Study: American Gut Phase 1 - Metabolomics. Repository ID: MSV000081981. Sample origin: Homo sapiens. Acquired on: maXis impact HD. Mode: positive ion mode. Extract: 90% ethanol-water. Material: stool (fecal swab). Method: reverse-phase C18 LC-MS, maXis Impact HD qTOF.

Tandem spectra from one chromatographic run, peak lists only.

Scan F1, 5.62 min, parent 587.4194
n            Mass         norm. int. %
--------------------------------------
1            89.0595      4
2            133.0863     5
3            177.1112     2
4            199.1694     100
5            200.1730     15
6            569.3894     16
7            570.3936     5
8            587.4196     10

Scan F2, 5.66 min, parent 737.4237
n            Mass         norm. int. %
--------------------------------------
1            89.0616      9
2            102.0715     7
3            177.1114     7
4            183.1176     6
5            199.1704     8
6            200.1774     12
7            220.1646     7
8            235.7909     6
9            239.0743     6
10           363.1689     5
11           371.1689     13
12           380.7672     6
13           592.3108     7
14           619.2991     9
15           640.3810     6
16           679.4269     6
17           703.9282     6
18           733.3993     6
19           733.4825     6
20           734.4872     16
21           735.4899     49
22           737.4296     100

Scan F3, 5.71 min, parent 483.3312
n            Mass         norm. int. %
--------------------------------------
1            110.0593     12
2            145.1002     31
3            147.1155     8
4            149.1303     10
5            159.1147     12
6            161.1299     11
7            185.1293     7
8            187.1469     6
9            199.1472     15
10           201.1653     10
11           215.1797     11
12           241.1966     7
13           309.2578     100
14           310.2619     25
15           310.3108     7
16           319.2410     8
17           337.2509     26
18           355.2649     38
19           356.2650     14
20           373.2738     37
21           374.2805     8
22           483.3287     29

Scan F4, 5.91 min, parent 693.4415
n            Mass         norm. int. %
--------------------------------------
1            89.0606      4
2            133.0880     7
3            145.1019     4
4            187.1457     4
5            213.1857     5
6            221.1309     6
7            265.1684     3
8            315.2339     5
9            371.1636     4
10           497.2950     4
11           517.2791     5
12           573.3021     3
13           575.3205     5
14           615.3373     4
15           635.3439     6
16           636.3365     4
17           637.3203     5
18           689.4449     12
19           690.4442     11
20           691.3865     5
21           691.4531     11
22           693.4402     100

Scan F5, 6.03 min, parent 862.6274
n            Mass         norm. int. %
--------------------------------------
1            135.1193     3
2            147.1166     3
3            157.1027     3
4            211.1468     4
5            253.1956     20
6            254.1966     5
7            255.2067     3
8            271.2062     46
9            272.2105     7
10           283.2400     2
11           297.2448     3
12           355.2609     8
13           413.3048     31
14           414.3105     7
15           415.3098     3
16           431.3156     100
17           432.3176     29
18           433.3240     6
19           781.5260     3

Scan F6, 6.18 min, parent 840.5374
n            Mass         norm. int. %
--------------------------------------
1            89.0590      1
2            227.2003     3
3            228.2041     3
4            639.3566     2
5            836.5850     2
6            837.5039     4
7            838.0038     5
8            838.5074     2
9            840.5371     100

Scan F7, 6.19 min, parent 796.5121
n            Mass         norm. int. %
--------------------------------------
1            89.0595      1
2            133.0854     1
3            227.2002     3
4            228.2042     2
5            595.3298     2
6            792.5605     2
7            793.4772     2
8            793.9787     3
9            794.4793     1
10           796.5119     100

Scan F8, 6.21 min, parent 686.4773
n            Mass         norm. int. %
--------------------------------------
1            89.0592      6
2            133.0856     8
3            177.1121     5
4            227.2008     100
5            228.2041     15
6            359.2805     2
7            686.4774     5

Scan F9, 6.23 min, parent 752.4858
n            Mass         norm. int. %
--------------------------------------
1            133.0861     1
2            227.2010     3
3            228.2041     1
4            359.2935     4
5            551.3069     3
6            752.4863     100

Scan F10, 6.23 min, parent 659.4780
n            Mass         norm. int. %
--------------------------------------
1            89.0592      6
2            133.0858     6
3            177.1127     2
4            227.2010     100
5            228.2047     15
6            463.2532     2
7            641.4482     10
8            642.4515     3
9            659.4785     15

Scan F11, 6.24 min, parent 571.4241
n            Mass         norm. int. %
--------------------------------------
1            89.0591      4
2            133.0860     5
3            177.1118     2
4            227.2010     100
5            228.2048     17
6            553.3950     13
7            554.3992     4
8            571.4252     9

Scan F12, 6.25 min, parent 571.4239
n            Mass         norm. int. %
--------------------------------------
1            89.0594      4
2            133.0857     4
3            177.1125     2
4            227.2007     100
5            228.2041     15
6            553.3952     19
7            554.3982     6
8            571.4251     11

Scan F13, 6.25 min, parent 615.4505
n            Mass         norm. int. %
--------------------------------------
1            89.0588      4
2            133.0857     6
3            177.1125     2
4            227.2007     100
5            228.2043     16
6            597.4215     14
7            598.4233     5
8            615.4506     15

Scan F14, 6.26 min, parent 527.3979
n            Mass         norm. int. %
--------------------------------------
1            89.0590      3
2            133.0855     3
3            227.2008     100
4            228.2041     16
5            509.3689     17
6            510.3724     5
7            527.3983     5

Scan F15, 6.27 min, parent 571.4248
n            Mass         norm. int. %
--------------------------------------
1            89.0593      4
2            133.0858     4
3            177.1122     2
4            227.2010     100
5            228.2045     15
6            553.3959     15
7            554.3995     4
8            571.4252     9

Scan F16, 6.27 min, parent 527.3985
n            Mass         norm. int. %
--------------------------------------
1            89.0594      3
2            133.0858     3
3            227.2009     100
4            228.2045     15
5            509.3690     15
6            510.3722     4
7            527.3978     4

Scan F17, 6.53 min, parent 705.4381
n            Mass         norm. int. %
--------------------------------------
1            85.0985      5
2            87.0452      5
3            89.0582      8
4            119.0830     4
5            133.0848     7
6            143.1085     5
7            152.0589     4
8            171.1409     6
9            227.2009     11
10           247.2050     5
11           283.2420     14
12           343.2620     7
13           403.2872     5
14           583.3533     10
15           643.3658     6
16           644.3806     4
17           702.4394     10
18           702.4852     5
19           703.1094     5
20           703.4157     5
21           703.4504     7
22           705.4373     100

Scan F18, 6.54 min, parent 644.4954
n            Mass         norm. int. %
--------------------------------------
1            89.0596      46
2            133.0850     69
3            155.0969     14
4            162.1416     17
5            187.1514     14
6            199.0971     20
7            199.1267     21
8            201.1642     16
9            210.1182     14
10           227.2003     25
11           235.1276     14
12           247.2072     18
13           283.2397     19
14           303.2315     20
15           343.2591     14
16           389.2738     15
17           581.3243     16
18           627.4628     21
19           628.4684     17
20           635.3860     14
21           641.3378     65
22           644.4983     100

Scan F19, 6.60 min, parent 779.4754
n            Mass         norm. int. %
--------------------------------------
1            133.0847     1
2            177.1106     1
3            188.1039     1
4            227.1999     10
5            228.2028     4
6            325.2766     3
7            405.2661     2
8            485.3603     2
9            579.3068     1
10           603.3495     2
11           701.4313     1
12           723.3857     1
13           724.3936     1
14           733.4715     2
15           734.4787     2
16           775.5213     6
17           776.4258     1
18           776.5206     4
19           776.9490     1
20           777.4891     5
21           777.9731     1
22           779.4786     100

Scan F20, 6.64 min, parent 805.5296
n            Mass         norm. int. %
--------------------------------------
1            89.0597      5
2            133.0851     6
3            161.1301     3
4            175.0961     2
5            227.1863     2
6            308.2646     2
7            309.2633     3
8            355.2613     4
9            356.2607     3
10           357.2682     4
11           369.2849     3
12           441.3032     2
13           490.3287     2
14           507.2707     2
15           511.3058     2
16           551.3539     2
17           669.3698     2
18           729.3971     4
19           749.4109     2
20           801.5761     4
21           802.5740     5
22           805.5291     100

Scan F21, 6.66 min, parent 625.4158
n            Mass         norm. int. %
--------------------------------------
1            89.0590      3
2            133.0845     4
3            177.1130     4
4            227.2012     100
5            228.2052     18
6            243.9404     3
7            245.9374     4
8            247.9316     3
9            274.9329     3
10           289.9430     4
11           307.2627     3
12           325.2742     10
13           331.9544     5
14           393.9724     3
15           475.9931     3
16           477.9868     5
17           540.0115     5
18           558.0179     3
19           622.0280     82
20           622.3846     3
21           623.0335     26
22           623.3580     4

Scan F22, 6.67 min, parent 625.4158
n            Mass         norm. int. %
--------------------------------------
1            133.0842     5
2            177.1119     5
3            205.1074     3
4            227.2003     98
5            228.2045     14
6            245.9344     7
7            246.9203     3
8            255.2309     4
9            289.9436     3
10           291.9334     3
11           325.2751     8
12           331.9554     3
13           393.9758     4
14           413.9766     3
15           476.0005     4
16           477.9879     4
17           540.0023     9
18           558.0103     4
19           597.4192     3
20           622.0293     100
21           623.0317     24
22           623.3812     4

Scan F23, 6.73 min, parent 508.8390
n            Mass         norm. int. %
--------------------------------------
1            85.1011      3
2            87.0438      2
3            89.0577      12
4            95.0857      3
5            133.0845     14
6            144.0788     4
7            155.1002     2
8            177.1125     6
9            211.2035     4
10           221.1389     4
11           227.1641     2
12           227.2000     91
13           228.2028     18
14           254.1452     4
15           255.2317     100
16           256.2351     15
17           465.3416     3
18           493.3350     2
19           500.3223     3
20           507.2931     6
21           508.8378     4

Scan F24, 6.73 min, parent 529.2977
n            Mass         norm. int. %
--------------------------------------
1            85.1005      2
2            89.0586      6
3            95.0833      2
4            133.0856     3
5            145.0995     2
6            177.1102     3
7            211.2082     4
8            227.2001     4
9            228.2097     2
10           232.1308     2
11           255.2321     67
12           256.2372     13
13           257.2366     2
14           275.1075     2
15           303.1052     2
16           337.2371     2
17           457.2797     16
18           458.2833     5
19           522.3329     4
20           522.8464     2
21           526.3313     2
22           529.2981     100

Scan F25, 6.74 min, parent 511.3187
n            Mass         norm. int. %
--------------------------------------
1            89.0597      8
2            133.0851     4
3            177.1114     3
4            188.1013     2
5            227.2012     100
6            228.2055     20
7            229.2046     3
8            255.2318     58
9            256.2353     15
10           500.3285     2
11           508.8493     2
12           511.3195     77

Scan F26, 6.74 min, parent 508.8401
n            Mass         norm. int. %
--------------------------------------
1            85.1012      2
2            89.0593      8
3            133.0856     7
4            177.1118     4
5            188.1032     4
6            211.2050     2
7            227.2004     100
8            228.2046     17
9            255.2322     69
10           256.2372     10
11           465.3476     4
12           500.3312     4
13           507.2979     5
14           508.8441     4

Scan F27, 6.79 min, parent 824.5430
n            Mass         norm. int. %
--------------------------------------
1            255.2312     3
2            256.2354     3
3            595.3322     2
4            820.5896     2
5            821.5979     1
6            824.5434     100

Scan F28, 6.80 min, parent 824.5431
n            Mass         norm. int. %
--------------------------------------
1            255.2325     3
2            256.2348     3
3            257.2393     1
4            595.3309     3
5            820.5928     2
6            824.5431     100

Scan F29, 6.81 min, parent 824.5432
n            Mass         norm. int. %
--------------------------------------
1            255.2316     3
2            256.2357     2
3            595.3285     2
4            820.5912     2
5            824.5431     100

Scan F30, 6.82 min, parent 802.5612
n            Mass         norm. int. %
--------------------------------------
1            89.0584      5
2            133.0855     8
3            177.1116     4
4            255.2321     100
5            256.2361     16
6            387.3093     3
7            802.5600     6

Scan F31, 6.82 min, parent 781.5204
n            Mass         norm. int. %
--------------------------------------
1            779.5134     100
2            781.5204     11

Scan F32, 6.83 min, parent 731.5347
n            Mass         norm. int. %
--------------------------------------
1            89.0597      6
2            133.0858     7
3            177.1118     3
4            255.2321     100
5            256.2352     17
6            713.5060     11
7            714.5092     3
8            731.5353     29

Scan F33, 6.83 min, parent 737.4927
n            Mass         norm. int. %
--------------------------------------
1            735.4866     100
2            737.4932     11

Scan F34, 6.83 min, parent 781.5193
n            Mass         norm. int. %
--------------------------------------
1            779.5129     100
2            781.5203     10

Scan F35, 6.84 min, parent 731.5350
n            Mass         norm. int. %
--------------------------------------
1            89.0593      6
2            133.0855     6
3            177.1120     2
4            255.2321     100
5            256.2354     18
6            507.2783     3
7            713.5048     11
8            714.5084     4
9            731.5345     29

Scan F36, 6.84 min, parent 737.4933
n            Mass         norm. int. %
--------------------------------------
1            735.4874     100
2            737.4941     11

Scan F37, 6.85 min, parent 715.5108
n            Mass         norm. int. %
--------------------------------------
1            89.0593      5
2            133.0857     7
3            177.1113     4
4            255.2319     100
5            256.2352     19
6            257.2375     2
7            713.5047     11

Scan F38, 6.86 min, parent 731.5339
n            Mass         norm. int. %
--------------------------------------
1            89.0594      5
2            133.0858     6
3            177.1118     3
4            255.2323     100
5            256.2363     16
6            257.2372     3
7            507.2778     2
8            713.5065     5
9            714.5104     2
10           731.5352     17

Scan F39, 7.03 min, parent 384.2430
n            Mass         norm. int. %
--------------------------------------
1            81.0669      17
2            84.0842      17
3            97.0637      13
4            100.0779     12
5            101.0580     12
6            135.1173     18
7            159.1234     20
8            171.1340     14
9            182.9569     15
10           183.0614     17
11           187.1412     14
12           196.1089     21
13           209.1679     14
14           214.1722     16
15           227.1596     13
16           259.1482     18
17           266.8513     14
18           303.2894     15
19           365.2774     14
20           368.3148     26
21           382.0263     31
22           384.2473     100

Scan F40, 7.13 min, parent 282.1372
n            Mass         norm. int. %
--------------------------------------
1            87.0856      11
2            135.1212     8
3            177.1209     10
4            179.0468     9
5            180.0830     9
6            207.0918     15
7            215.1071     8
8            221.1126     15
9            222.1170     14
10           229.1224     21
11           231.1171     9
12           233.1020     16
13           241.1225     19
14           242.1280     17
15           242.2853     11
16           243.0841     8
17           243.1191     26
18           244.1259     19
19           252.1247     97
20           253.1239     13
21           264.1233     61
22           282.1354     100

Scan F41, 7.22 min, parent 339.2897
n            Mass         norm. int. %
--------------------------------------
1            79.0555      5
2            81.0694      4
3            87.0464      4
4            95.0862      6
5            111.1150     4
6            127.1122     5
7            137.1303     5
8            139.1168     5
9            189.0045     5
10           189.1618     3
11           223.2131     4
12           247.2450     3
13           263.2354     3
14           265.2538     3
15           339.2922     100

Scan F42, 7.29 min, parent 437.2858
n            Mass         norm. int. %
--------------------------------------
1            83.0881      6
2            89.0607      11
3            98.9866      24
4            133.0943     4
5            137.1304     4
6            151.1456     4
7            177.1136     8
8            197.1574     4
9            199.1755     4
10           239.1502     4
11           269.2467     7
12           279.1200     4
13           285.2775     7
14           301.2514     4
15           317.2436     10
16           377.2112     4
17           377.2595     15
18           378.2650     12
19           434.3064     4
20           435.3116     62
21           435.3591     9
22           437.2908     100

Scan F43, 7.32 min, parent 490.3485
n            Mass         norm. int. %
--------------------------------------
1            89.0591      8
2            133.0854     10
3            144.0773     4
4            166.0898     5
5            171.1374     3
6            177.1131     7
7            188.1035     6
8            232.1268     3
9            237.2209     2
10           239.2386     6
11           255.2334     4
12           283.2635     100
13           284.2675     24
14           488.2975     3

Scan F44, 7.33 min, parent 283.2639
n            Mass         norm. int. %
--------------------------------------
1            95.0838      16
2            97.1008      7
3            108.0836     5
4            125.0933     3
5            173.1260     4
6            177.1096     7
7            186.1586     4
8            199.9899     4
9            231.8974     4
10           242.2864     4
11           256.1580     4
12           283.2655     100

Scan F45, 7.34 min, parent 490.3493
n            Mass         norm. int. %
--------------------------------------
1            89.0601      14
2            95.0844      2
3            133.0854     7
4            166.0882     3
5            177.1133     3
6            188.1035     3
7            239.2366     4
8            255.2316     4
9            283.2628     100
10           284.2675     21
11           285.2726     2
12           333.1888     2
13           373.2105     2
14           377.2116     3
15           488.2942     4
16           488.8008     3

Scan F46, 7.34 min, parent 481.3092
n            Mass         norm. int. %
--------------------------------------
1            87.0437      2
2            89.0592      13
3            95.0834      1
4            133.0855     16
5            175.0980     1
6            177.1115     9
7            199.1252     2
8            221.1404     4
9            239.2383     2
10           283.2632     63
11           284.2675     16
12           285.2711     2
13           470.3212     1
14           481.3074     100

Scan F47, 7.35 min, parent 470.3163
n            Mass         norm. int. %
--------------------------------------
1            81.0692      5
2            85.0996      2
3            89.0589      7
4            133.0847     4
5            144.0776     3
6            177.1100     4
7            188.1060     4
8            210.1161     3
9            239.2352     9
10           240.2467     3
11           283.2628     100
12           284.2651     17
13           285.2697     4
14           351.2073     3
15           470.3169     5

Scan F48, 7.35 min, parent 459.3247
n            Mass         norm. int. %
--------------------------------------
1            87.0441      2
2            89.0587      22
3            124.0811     3
4            133.0843     20
5            177.1107     14
6            199.1286     2
7            221.1416     4
8            239.2381     4
9            283.2634     100
10           284.2671     19
11           309.1920     3

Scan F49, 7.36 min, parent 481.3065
n            Mass         norm. int. %
--------------------------------------
1            81.0703      1
2            85.1008      1
3            89.0589      5
4            102.0667     1
5            109.0976     1
6            133.0849     6
7            146.0933     1
8            155.0981     1
9            171.1401     1
10           177.1118     6
11           221.1395     3
12           239.2408     2
13           254.1456     1
14           283.2631     38
15           284.2663     9
16           478.8310     1
17           481.3083     100

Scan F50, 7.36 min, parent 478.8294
n            Mass         norm. int. %
--------------------------------------
1            81.0313      4
2            85.1014      3
3            87.0440      2
4            89.0586      14
5            133.0857     4
6            155.1015     2
7            171.1378     4
8            177.1113     10
9            180.1010     3
10           194.1200     4
11           199.1693     8
12           239.2349     8
13           255.2308     18
14           256.2312     6
15           265.1572     3
16           283.2632     100
17           283.8691     2
18           284.2672     17
19           285.2708     2
20           397.2467     3
21           426.3170     2
22           452.7485     2

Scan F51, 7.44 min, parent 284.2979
n            Mass         norm. int. %
--------------------------------------
1            83.0868      70
2            85.1029      100
3            88.0754      60
4            121.1064     100

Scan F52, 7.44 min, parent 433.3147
n            Mass         norm. int. %
--------------------------------------
1            85.1021      4
2            98.9839      14
3            113.1330     5
4            115.0178     3
5            141.0563     4
6            151.0911     4
7            171.1399     3
8            240.2411     3
9            247.0192     3
10           251.1630     4
11           255.2319     100
12           256.2344     12
13           283.2633     4
14           315.3067     4
15           343.2804     5
16           355.2826     4
17           373.2161     4
18           377.2580     3
19           378.2365     3
20           399.2943     3
21           431.2954     3
22           433.3089     3

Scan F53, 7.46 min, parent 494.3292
n            Mass         norm. int. %
--------------------------------------
1            87.0467      5
2            89.0583      10
3            103.0358     8
4            109.0999     3
5            121.1088     3
6            133.0834     10
7            137.1125     3
8            167.0800     3
9            177.1131     13
10           199.1158     3
11           199.1308     4
12           209.0967     3
13           255.2375     12
14           283.2637     100
15           283.9389     3
16           284.2669     32
17           285.2688     5
18           309.2493     6
19           309.2809     26
20           310.2832     9
21           311.2845     3
22           372.2258     3

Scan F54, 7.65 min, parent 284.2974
n            Mass         norm. int. %
--------------------------------------
1            85.0257      4
2            89.0598      8
3            93.0689      4
4            95.0886      6
5            97.0992      6
6            109.1023     4
7            167.1400     8
8            195.1782     4
9            218.8711     5
10           241.8878     4
11           259.8845     3
12           284.2960     100

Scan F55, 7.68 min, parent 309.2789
n            Mass         norm. int. %
--------------------------------------
1            81.0690      6
2            85.0981      5
3            95.0839      5
4            97.0975      6
5            118.0779     4
6            135.1175     9
7            210.8938     3
8            233.1661     4
9            266.0605     3
10           278.9383     9
11           291.2993     4
12           306.1619     4
13           307.3110     6
14           309.2816     100

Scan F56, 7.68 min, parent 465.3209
n            Mass         norm. int. %
--------------------------------------
1            87.0428      14
2            89.0616      7
3            91.0575      7
4            107.0874     7
5            111.1208     10
6            126.0187     14
7            133.0819     8
8            133.0960     9
9            135.1051     10
10           144.0738     11
11           155.0962     10
12           165.0927     14
13           189.1297     11
14           201.1601     9
15           221.1386     11
16           228.2102     9
17           320.1462     8
18           341.2150     9
19           345.2774     8
20           405.3040     20
21           428.3057     7
22           465.3215     100

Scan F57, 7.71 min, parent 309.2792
n            Mass         norm. int. %
--------------------------------------
1            79.0506      9
2            81.0702      8
3            83.0871      8
4            95.0834      6
5            99.0431      6
6            107.0832     6
7            109.0645     4
8            123.1175     5
9            137.0577     5
10           157.1004     7
11           204.1835     7
12           270.2757     7
13           281.0340     6
14           288.2779     6
15           300.7364     8
16           307.3033     5
17           309.2810     100

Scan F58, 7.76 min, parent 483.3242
n            Mass         norm. int. %
--------------------------------------
1            86.0599      4
2            89.0586      5
3            117.0879     5
4            149.0949     4
5            160.1143     4
6            175.1523     4
7            188.1092     6
8            199.0500     4
9            206.1207     5
10           216.1714     5
11           220.1395     4
12           228.1652     5
13           394.8526     5
14           458.2446     5
15           464.2752     6
16           477.0992     4
17           480.3255     6
18           480.3997     7
19           480.5519     8
20           481.2741     10
21           481.3489     100
22           481.4279     6

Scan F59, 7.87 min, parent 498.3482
n            Mass         norm. int. %
--------------------------------------
1            83.0849      2
2            87.0420      2
3            89.0597      18
4            98.9846      3
5            102.0667     2
6            124.0842     2
7            133.0850     28
8            155.0982     2
9            171.1391     4
10           177.1076     6
11           221.1373     6
12           231.1804     2
13           265.1604     2
14           311.2932     100
15           312.2983     35
16           313.3017     3
17           425.2896     2
18           495.3187     9
19           495.5733     3
20           495.8288     9
21           496.3248     3
22           498.3471     23

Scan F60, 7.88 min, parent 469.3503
n            Mass         norm. int. %
--------------------------------------
1            80.0289      6
2            89.0578      8
3            95.0832      4
4            97.0918      6
5            112.0853     7
6            113.1294     5
7            133.0870     7
8            139.0875     5
9            147.1170     6
10           171.1402     22
11           177.1135     12
12           183.1719     5
13           189.1688     6
14           199.1683     5
15           221.1390     9
16           227.2020     20
17           247.2464     9
18           295.2347     6
19           311.2947     44
20           466.5339     47
21           467.5368     6
22           469.3518     100
